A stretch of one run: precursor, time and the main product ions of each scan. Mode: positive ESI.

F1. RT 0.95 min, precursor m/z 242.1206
MZ | I(rel) [%]
51.9538 | 2
93.0581 | 2
98.9756 | 10
106.0654 | 31
116.9856 | 2
135.8874 | 2
242.1201 | 100

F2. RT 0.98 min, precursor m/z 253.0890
MZ | I(rel) [%]
59.0612 | 100
108.9268 | 25
116.9682 | 52
126.9371 | 4
132.9630 | 9
168.9839 | 16
195.0360 | 38

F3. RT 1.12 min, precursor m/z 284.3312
MZ | I(rel) [%]
57.0707 | 5
66.9868 | 5
80.1103 | 5
89.0600 | 6
91.1098 | 5
116.9683 | 36
150.9564 | 7
193.0035 | 8
284.3310 | 100

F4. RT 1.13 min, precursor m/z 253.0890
MZ | I(rel) [%]
59.0612 | 100
108.9267 | 31
116.9682 | 53
126.9375 | 4
132.9632 | 9
134.9785 | 2
168.9839 | 19
195.0360 | 42

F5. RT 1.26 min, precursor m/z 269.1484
MZ | I(rel) [%]
56.0502 | 41
76.0763 | 48
92.0223 | 16
158.0538 | 7
160.0845 | 16
209.0211 | 8
215.1269 | 100
242.1366 | 75
251.2004 | 9
269.1476 | 16

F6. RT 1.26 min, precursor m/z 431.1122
MZ | I(rel) [%]
77.9302 | 4
90.9774 | 8
116.9682 | 100
134.9793 | 5
195.0362 | 78
226.9510 | 6
237.0830 | 72
340.8003 | 5

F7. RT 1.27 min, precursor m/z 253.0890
MZ | I(rel) [%]
59.0612 | 100
98.9845 | 2
108.9268 | 34
116.9682 | 50
126.9373 | 5
132.9629 | 10
168.9840 | 17
195.0361 | 47

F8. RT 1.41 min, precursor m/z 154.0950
MZ | I(rel) [%]
56.0502 | 3
59.0731 | 2
70.0657 | 2
92.0201 | 4
92.0250 | 3
98.0965 | 3
99.0996 | 3
111.0917 | 6
112.0952 | 4
116.9681 | 4
124.0996 | 4
126.1025 | 3
128.9599 | 3
129.8973 | 2
137.1072 | 4
154.0963 | 100

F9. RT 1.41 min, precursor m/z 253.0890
MZ | I(rel) [%]
57.0586 | 2
59.0612 | 100
92.0219 | 8
108.9268 | 38
116.9682 | 49
126.9370 | 8
132.9626 | 12
150.9560 | 3
168.9838 | 24
193.0024 | 3
195.0360 | 44

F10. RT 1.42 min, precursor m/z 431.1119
MZ | I(rel) [%]
71.8849 | 3
90.9015 | 3
90.9769 | 4
116.9682 | 100
129.8331 | 3
134.9783 | 13
172.1908 | 3
195.0358 | 86
237.0828 | 77
238.0885 | 4
269.3373 | 3

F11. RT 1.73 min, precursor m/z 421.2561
MZ | I(rel) [%]
58.0658 | 5
59.0499 | 5
60.0816 | 46
70.0659 | 4
89.0601 | 9
103.0394 | 3
118.0867 | 4
133.0862 | 4
140.0685 | 5
144.0811 | 4
146.0598 | 21
175.1188 | 14
188.0705 | 100
189.0739 | 6
228.1216 | 3
247.1437 | 75
248.1482 | 5
300.2787 | 3

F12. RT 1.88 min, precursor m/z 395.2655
MZ | I(rel) [%]
57.0706 | 8
58.0659 | 4
234.1232 | 5
235.1072 | 3
275.1744 | 3
318.1808 | 53
319.1839 | 4
350.2068 | 100
351.2101 | 9
395.2665 | 12

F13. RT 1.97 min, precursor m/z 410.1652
MZ | I(rel) [%]
57.0707 | 6
59.0612 | 8
60.0816 | 2
116.9682 | 2
195.0366 | 2
217.0179 | 17
234.1234 | 3
235.1077 | 2
244.1084 | 2
275.1743 | 2
289.1041 | 2
292.2009 | 2
318.1808 | 29
319.1850 | 3
346.2485 | 2
347.2519 | 1
350.2070 | 45
351.2106 | 4
410.1652 | 100

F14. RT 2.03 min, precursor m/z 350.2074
MZ | I(rel) [%]
57.0707 | 18
59.0610 | 3
86.0970 | 92
86.8878 | 3
92.0206 | 11
113.0599 | 2
120.0807 | 4
133.1042 | 4
146.0598 | 59
146.1173 | 25
171.1189 | 5
178.0862 | 100
182.8690 | 3
234.1250 | 3
275.8679 | 3
291.1705 | 4
317.1684 | 4
318.1808 | 43
350.2053 | 56

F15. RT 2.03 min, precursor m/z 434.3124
MZ | I(rel) [%]
59.0612 | 100
60.0815 | 2
376.2591 | 14
434.3125 | 12

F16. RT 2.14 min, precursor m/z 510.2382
MZ | I(rel) [%]
83.0485 | 14
117.0102 | 16
147.0204 | 6
165.0313 | 3
175.0152 | 22
181.0257 | 10
184.0729 | 3
227.0465 | 4
231.0782 | 4
275.0680 | 6
313.1191 | 3
321.0281 | 5
331.1301 | 51
369.1816 | 6
377.0909 | 17
387.1927 | 22
409.1176 | 7
433.1536 | 39
434.1577 | 3
465.1798 | 100
466.1836 | 9
510.2382 | 25

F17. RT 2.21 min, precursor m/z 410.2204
MZ | I(rel) [%]
57.0707 | 17
59.0499 | 2
83.0498 | 1
92.0240 | 1
159.0320 | 1
217.0179 | 25
242.1053 | 4
243.0892 | 5
252.0896 | 2
273.1597 | 1
326.1627 | 10
327.1440 | 3
336.1470 | 9
337.1513 | 1
392.2097 | 1
392.2832 | 2
410.2206 | 100

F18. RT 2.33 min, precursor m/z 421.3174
MZ | I(rel) [%]
57.0707 | 6
209.1289 | 4
292.2018 | 3
293.1850 | 4
302.1862 | 10
376.2592 | 100
377.2632 | 10
404.2904 | 3
421.3163 | 19

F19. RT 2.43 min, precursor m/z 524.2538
MZ | I(rel) [%]
57.0707 | 3
83.0497 | 11
117.0101 | 9
135.0204 | 3
147.0202 | 4
165.0309 | 11
175.0152 | 16
181.0257 | 4
227.0461 | 3
231.0777 | 5
275.0677 | 6
313.1189 | 2
321.0283 | 4
331.1301 | 36
332.1330 | 2
339.0390 | 3
377.0909 | 11
387.1925 | 16
395.1015 | 22
433.1536 | 13
451.1639 | 100
452.1673 | 7

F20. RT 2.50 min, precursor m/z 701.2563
MZ | I(rel) [%]
59.0499 | 8
73.0291 | 3
87.0444 | 2
89.0602 | 13
116.9682 | 63
133.0862 | 5
134.9785 | 3
195.0360 | 100
196.0394 | 3

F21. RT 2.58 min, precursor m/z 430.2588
MZ | I(rel) [%]
59.0611 | 7
116.9682 | 10
119.0859 | 4
133.0648 | 100
134.0681 | 3
195.0358 | 10
237.0826 | 9
251.1274 | 29

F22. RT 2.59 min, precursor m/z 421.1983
MZ | I(rel) [%]
57.0708 | 5
59.0612 | 13
81.0707 | 2
85.0290 | 6
92.0221 | 3
95.0861 | 2
121.1019 | 2
140.0269 | 3
175.0168 | 3
209.1301 | 2
292.2022 | 2
293.1866 | 2
297.2393 | 19
302.1873 | 7
341.2658 | 71
341.3046 | 3
342.2703 | 3
349.0957 | 11
376.2589 | 66
377.2666 | 2
405.1594 | 9
421.1992 | 100

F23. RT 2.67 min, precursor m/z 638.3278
MZ | I(rel) [%]
59.0499 | 4
89.0603 | 10
116.9681 | 35
133.0858 | 3
134.9785 | 2
142.9383 | 5
195.0360 | 100
443.2044 | 26
444.2082 | 12

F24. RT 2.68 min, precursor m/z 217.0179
MZ | I(rel) [%]
74.0970 | 5
80.9484 | 5
86.0968 | 13
95.0858 | 5
102.9669 | 4
128.1071 | 5
130.0317 | 7
147.0808 | 6
170.1174 | 6
173.0825 | 5
175.1115 | 6
217.0178 | 100

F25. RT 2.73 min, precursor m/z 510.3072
MZ | I(rel) [%]
59.0612 | 14
60.0816 | 6
89.0601 | 2
184.0732 | 4
385.2921 | 100
386.2946 | 7
429.3183 | 55
430.3218 | 25
465.2500 | 3

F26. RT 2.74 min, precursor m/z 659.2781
MZ | I(rel) [%]
59.0500 | 8
89.0603 | 11
92.0212 | 2
103.0756 | 2
116.9682 | 14
133.0857 | 2
195.0359 | 17
385.2921 | 100
386.2962 | 10
465.2488 | 5

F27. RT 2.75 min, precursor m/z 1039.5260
MZ | I(rel) [%]
89.0602 | 7
103.0756 | 3
133.0858 | 3
142.9384 | 4
159.1378 | 2
411.3086 | 6
451.2990 | 2
455.3337 | 6
531.2571 | 100
532.2610 | 9
575.2829 | 69
576.2875 | 7
1039.5194 | 12

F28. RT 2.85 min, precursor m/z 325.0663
MZ | I(rel) [%]
127.0123 | 7
149.0594 | 2
152.0259 | 6
154.0229 | 35
155.0259 | 11
156.0387 | 2
157.0226 | 35
158.0261 | 4
183.0206 | 3
184.0523 | 14
185.0176 | 30
185.0551 | 4
186.0212 | 5
186.0492 | 86
187.0527 | 15
212.0470 | 13
213.0508 | 5
214.0440 | 100
215.0474 | 20
223.1326 | 4
282.2791 | 3
325.0660 | 22

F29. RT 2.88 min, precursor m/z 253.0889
MZ | I(rel) [%]
59.0612 | 100
69.0706 | 3
81.0703 | 2
92.0211 | 3
95.0859 | 6
98.9845 | 3
108.9268 | 31
109.1016 | 2
116.9682 | 45
126.9368 | 2
132.9628 | 9
134.9789 | 3
168.9839 | 21
195.0360 | 41
211.0299 | 2

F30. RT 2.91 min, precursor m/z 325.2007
MZ | I(rel) [%]
57.0707 | 5
59.0611 | 3
109.1012 | 2
121.0649 | 2
149.0234 | 15
149.0957 | 3
154.0231 | 3
157.0227 | 2
167.0703 | 4
173.0359 | 6
185.0177 | 2
186.0494 | 8
187.0529 | 2
214.0438 | 8
215.0473 | 2
223.1327 | 100
224.1357 | 6
229.0987 | 5
265.1432 | 16
282.2791 | 9
283.1543 | 8
307.2637 | 2

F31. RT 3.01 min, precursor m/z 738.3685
MZ | I(rel) [%]
60.0815 | 3
86.0970 | 14
89.0602 | 2
104.1074 | 4
124.9998 | 8
184.0732 | 100
544.3394 | 24
545.3426 | 2

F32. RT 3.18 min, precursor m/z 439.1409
MZ | I(rel) [%]
57.0705 | 5
67.0546 | 5
67.0785 | 5
69.0706 | 4
70.0660 | 7
92.0220 | 7
93.0703 | 6
95.0858 | 10
97.1013 | 4
102.0134 | 4
107.0860 | 8
109.1017 | 6
119.0849 | 5
135.1165 | 5
439.1411 | 100

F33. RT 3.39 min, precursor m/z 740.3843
MZ | I(rel) [%]
60.0816 | 3
86.0969 | 14
89.0602 | 3
104.1072 | 3
124.9998 | 8
184.0732 | 100
185.0767 | 3
546.3550 | 20
547.3596 | 4

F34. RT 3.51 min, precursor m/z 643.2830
MZ | I(rel) [%]
59.0498 | 6
73.0289 | 2
89.0602 | 3
92.0210 | 3
116.9682 | 46
195.0361 | 58
369.2974 | 100
370.3002 | 7
449.2518 | 8
643.2869 | 3

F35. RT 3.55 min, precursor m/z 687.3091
MZ | I(rel) [%]
89.0601 | 2
92.0219 | 3
116.9682 | 13
195.0359 | 13
413.3235 | 100
414.3270 | 7
493.2790 | 3
687.3069 | 2

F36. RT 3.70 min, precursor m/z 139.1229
MZ | I(rel) [%]
56.9654 | 1
84.0812 | 2
93.0451 | 1
97.0763 | 3
98.9846 | 43
110.0838 | 1
116.9859 | 2
121.0397 | 24
121.1010 | 1
122.0431 | 1
124.0998 | 1
134.9965 | 1
139.1229 | 100

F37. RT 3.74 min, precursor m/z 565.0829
MZ | I(rel) [%]
89.0603 | 15
116.9681 | 62
118.9839 | 5
133.0857 | 7
159.0147 | 2
184.8564 | 3
195.0360 | 100
196.0397 | 3
268.9492 | 7
310.9963 | 5
329.0064 | 10
371.0541 | 67
372.0571 | 4
547.3315 | 4

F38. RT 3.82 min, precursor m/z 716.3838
MZ | I(rel) [%]
60.0816 | 3
86.0969 | 12
104.1072 | 2
124.9999 | 6
184.0731 | 100
185.0768 | 2
522.3552 | 23
523.3564 | 2

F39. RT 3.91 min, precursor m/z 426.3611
MZ | I(rel) [%]
60.0816 | 11
85.0289 | 100
144.1016 | 3
426.3573 | 57

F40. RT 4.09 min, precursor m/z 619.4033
MZ | I(rel) [%]
92.0194 | 11
92.0255 | 4
95.0865 | 3
104.1073 | 11
184.0729 | 13
322.3104 | 100
323.3130 | 11
425.3724 | 21
426.3767 | 2
589.2709 | 2

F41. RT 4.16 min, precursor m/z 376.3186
MZ | I(rel) [%]
57.0706 | 1
71.0861 | 1
81.0700 | 1
85.1018 | 1
92.0211 | 1
147.0147 | 1
195.1218 | 1
235.1224 | 1
333.8560 | 1
376.3179 | 100

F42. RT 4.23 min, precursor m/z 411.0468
MZ | I(rel) [%]
59.0612 | 39
60.0816 | 4
71.0861 | 2
81.0703 | 3
84.0813 | 11
98.9844 | 2
155.0104 | 8
217.0177 | 100
218.0206 | 2
352.3190 | 3
393.2395 | 3

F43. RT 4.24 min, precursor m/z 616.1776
MZ | I(rel) [%]
73.0289 | 2
87.0448 | 1
89.0601 | 8
104.1072 | 1
195.0353 | 1
498.1490 | 28
499.1566 | 2
557.1625 | 44
558.1662 | 6
616.1763 | 100

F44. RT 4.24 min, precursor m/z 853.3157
MZ | I(rel) [%]
217.0178 | 100
498.1483 | 2
557.1641 | 7
558.1627 | 3
614.1617 | 4
616.1761 | 16
617.1777 | 11
659.2875 | 35
660.2905 | 3

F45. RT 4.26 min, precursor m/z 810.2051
MZ | I(rel) [%]
184.0726 | 3
498.1494 | 14
557.1635 | 41
558.1675 | 5
615.1721 | 3
616.1763 | 100
617.1779 | 15
810.2016 | 5

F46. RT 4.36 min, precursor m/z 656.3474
MZ | I(rel) [%]
57.0707 | 8
71.0365 | 5
83.0497 | 27
117.0102 | 26
147.0204 | 12
147.1166 | 5
165.0310 | 7
175.0153 | 36
181.0259 | 24
227.0464 | 7
231.0776 | 7
275.0677 | 8
313.1197 | 5
321.0283 | 8
331.1302 | 71
369.1821 | 14
377.0912 | 24
387.1927 | 32
433.1537 | 56
583.2570 | 5
639.3204 | 100
640.3239 | 14

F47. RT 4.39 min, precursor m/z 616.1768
MZ | I(rel) [%]
61.9074 | 2
89.0600 | 1
92.0226 | 6
116.9684 | 1
195.0367 | 2
417.0934 | 1
422.0470 | 1
498.1502 | 31
556.1667 | 2
557.1636 | 48
558.1651 | 5
616.1763 | 100

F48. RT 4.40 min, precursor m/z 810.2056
MZ | I(rel) [%]
92.0217 | 3
184.0738 | 3
498.1503 | 12
557.1638 | 39
558.1661 | 5
615.1718 | 2
616.1765 | 100
617.1789 | 16
810.2054 | 6

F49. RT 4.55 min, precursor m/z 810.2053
MZ | I(rel) [%]
92.0219 | 4
498.1506 | 15
557.1634 | 43
558.1669 | 6
616.1760 | 100
617.1794 | 13
810.2001 | 6

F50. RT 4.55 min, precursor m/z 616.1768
MZ | I(rel) [%]
50.0042 | 1
59.0611 | 3
87.0446 | 2
92.0218 | 3
104.1068 | 2
107.8818 | 2
173.8045 | 2
184.0735 | 2
195.0366 | 4
205.2071 | 2
424.8198 | 2
498.1490 | 26
557.1630 | 43
558.1669 | 6
566.4258 | 2
616.1762 | 100

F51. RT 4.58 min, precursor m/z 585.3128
MZ | I(rel) [%]
73.0290 | 4
102.0553 | 21
116.9681 | 61
195.0360 | 100

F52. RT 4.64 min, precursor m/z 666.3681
MZ | I(rel) [%]
69.0352 | 4
83.0497 | 10
86.0970 | 5
92.0213 | 4
147.1170 | 4
184.0731 | 14
195.0365 | 4
227.0469 | 2
433.1537 | 17
565.2462 | 13
621.3099 | 100
622.3140 | 14

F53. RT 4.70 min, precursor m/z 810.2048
MZ | I(rel) [%]
86.0968 | 2
177.0911 | 2
184.0733 | 18
498.1495 | 12
557.1625 | 42
558.1661 | 5
616.1763 | 100
616.2802 | 2
617.1799 | 16
810.1991 | 5

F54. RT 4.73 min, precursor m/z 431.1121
MZ | I(rel) [%]
85.0651 | 3
92.0237 | 9
95.0856 | 2
113.9951 | 2
116.9682 | 100
134.9789 | 4
152.9890 | 4
195.0360 | 89
237.0825 | 75

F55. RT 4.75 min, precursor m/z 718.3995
MZ | I(rel) [%]
60.0815 | 3
86.0969 | 13
124.9998 | 6
184.0731 | 100
185.0769 | 2
524.3709 | 23
525.3740 | 3

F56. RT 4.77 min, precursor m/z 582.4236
MZ | I(rel) [%]
60.0814 | 2
73.0290 | 4
86.0970 | 11
116.9682 | 2
124.9999 | 6
184.0732 | 100
297.1223 | 9
524.3709 | 24
525.3756 | 4

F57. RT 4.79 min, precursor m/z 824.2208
MZ | I(rel) [%]
70.0222 | 4
92.0230 | 3
184.0730 | 12
413.2646 | 4
498.1490 | 18
557.1629 | 20
558.1656 | 3
571.1776 | 21
630.1918 | 100
631.1943 | 19
824.2153 | 4

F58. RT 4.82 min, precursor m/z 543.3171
MZ | I(rel) [%]
71.0862 | 2
74.0107 | 1
81.0701 | 2
89.0601 | 2
104.1073 | 6
128.0704 | 8
146.9822 | 2
192.8772 | 2
249.0837 | 10
267.0931 | 2
313.2717 | 2
457.3021 | 8
475.3142 | 8
477.3301 | 3
489.3310 | 25
507.3391 | 55
508.3381 | 2
536.4020 | 2
543.3149 | 100

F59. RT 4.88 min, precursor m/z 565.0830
MZ | I(rel) [%]
89.0602 | 10
92.0213 | 2
104.1071 | 2
116.9682 | 57
118.9838 | 4
133.0859 | 4
159.0147 | 3
184.8560 | 2
195.0360 | 100
268.9497 | 6
310.9958 | 6
329.0070 | 9
353.0428 | 3
371.0540 | 63
372.0574 | 3
547.3296 | 2

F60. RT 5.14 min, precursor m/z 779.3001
MZ | I(rel) [%]
116.9682 | 21
195.0362 | 25
271.1434 | 4
281.1291 | 3
298.3464 | 4
299.1389 | 100
300.1419 | 7
463.1575 | 3

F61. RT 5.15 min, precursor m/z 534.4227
MZ | I(rel) [%]
92.0195 | 3
116.9681 | 100
134.9785 | 10
152.9886 | 5
195.0360 | 100
196.0398 | 3
237.0827 | 87
238.0864 | 3
298.3465 | 39
299.3496 | 5

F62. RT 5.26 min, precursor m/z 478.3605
MZ | I(rel) [%]
59.0611 | 2
116.9682 | 59
134.9785 | 2
152.9890 | 2
195.0360 | 100
196.0392 | 3
284.3308 | 23

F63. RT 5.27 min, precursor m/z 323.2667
MZ | I(rel) [%]
83.0222 | 100
97.1012 | 4
240.2686 | 20
263.2348 | 13
282.2780 | 4
323.2671 | 47

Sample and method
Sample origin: Homo sapiens
Instrument: Q-Exactive MS
Study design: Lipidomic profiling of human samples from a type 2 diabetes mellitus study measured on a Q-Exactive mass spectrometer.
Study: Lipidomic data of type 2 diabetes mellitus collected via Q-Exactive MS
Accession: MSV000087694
